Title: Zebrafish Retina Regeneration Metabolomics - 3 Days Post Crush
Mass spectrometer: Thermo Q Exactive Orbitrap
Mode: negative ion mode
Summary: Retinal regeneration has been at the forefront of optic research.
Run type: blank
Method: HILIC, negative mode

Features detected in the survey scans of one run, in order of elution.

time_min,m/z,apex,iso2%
2.58,218.004,1.3e5,-
2.58,301.826,1.2e5,-
2.58,166.979,7.1e4,-
2.58,201.982,6.0e4,-
2.58,132.953,6.0e4,-
2.58,173.997,5.9e4,-
2.58,200.960,5.6e4,-
2.58,356.171,4.9e4,-
2.58,177.007,4.9e4,-
2.58,223.995,4.7e4,-
2.58,144.019,4.5e4,-
2.58,253.985,4.1e4,-
2.58,246.953,3.3e4,-
2.58,265.877,3.3e4,-
2.58,209.833,3.2e4,-
2.58,258.908,3.1e4,-
2.59,177.844,6.0e4,-
2.59,139.986,5.1e4,-
2.59,343.826,4.3e4,-
2.59,300.829,4.0e4,-
2.59,165.982,3.5e4,-
2.59,151.020,3.3e4,-
2.61,139.872,4.2e4,-
2.61,113.059,4.1e4,-
2.63,152.018,5.8e4,-
2.63,191.931,5.3e4,-
2.65,105.016,9.4e4,-
2.65,208.000,7.8e4,-
2.65,200.119,6.9e4,-
2.65,130.991,5.7e4,-
2.65,109.007,4.4e4,-
2.65,279.856,3.6e4,-
2.65,118.926,3.5e4,-
2.66,185.013,1.4e5,-
2.66,200.949,1.2e5,-
2.66,244.985,1.1e5,-
2.66,230.999,1.0e5,-
2.66,180.988,4.0e4,-
2.66,236.905,3.7e4,-
2.66,100.003,3.7e4,-
2.66,194.923,3.1e4,-
2.68,142.978,1.4e5,-
2.68,235.011,1.3e5,-
2.68,217.020,1.3e5,-
2.68,228.994,1.2e5,-
2.68,173.967,1.1e5,-
2.68,194.004,8.3e4,-
2.68,178.956,7.9e4,-
2.68,167.023,6.6e4,-
2.68,132.953,6.2e4,-
2.68,144.991,6.0e4,-
2.68,199.997,5.4e4,-
2.68,331.149,5.0e4,-
2.68,186.985,4.8e4,-
2.68,278.938,4.6e4,-
2.68,107.035,4.2e4,-
2.68,246.955,3.5e4,-
2.68,107.012,3.4e4,-
2.68,330.156,3.2e4,-
2.70,202.945,1.4e5,-
2.70,168.007,9.6e4,-
2.70,181.002,7.1e4,-
2.70,199.953,5.4e4,-
2.70,298.832,3.8e4,-
2.70,130.050,2.7e4,-
2.72,175.962,7.1e4,-
2.72,196.024,4.3e4,-
2.72,328.168,4.2e4,-
2.73,165.027,8.3e4,-
2.73,108.005,5.8e4,-
2.73,165.982,3.8e4,-
2.73,128.025,3.6e4,-
2.75,176.960,1.0e5,-
2.75,215.014,4.3e4,-
2.75,136.893,4.3e4,-
2.77,176.948,6.0e4,-
2.77,141.981,4.3e4,-
2.78,244.957,4.5e4,-
2.78,124.050,4.5e4,-
2.78,202.948,3.1e4,-
2.80,108.019,7.7e4,-
2.80,113.060,3.6e4,-
2.80,167.034,3.2e4,-
2.82,132.953,6.7e4,-
2.82,92.024,4.6e4,-
2.82,141.019,4.5e4,-
2.82,281.980,4.1e4,-
2.82,187.907,3.7e4,-
2.82,207.979,3.6e4,-
2.82,199.133,3.1e4,-
2.82,269.212,3.1e4,-
2.82,125.023,3.0e4,-
2.84,201.949,5.2e4,-
2.84,163.011,5.2e4,-
2.84,93.008,5.1e4,-
2.84,158.071,5.0e4,-
2.84,236.998,3.7e4,-
2.84,178.903,3.5e4,-
2.84,234.907,3.4e4,-
2.87,247.810,3.2e4,-
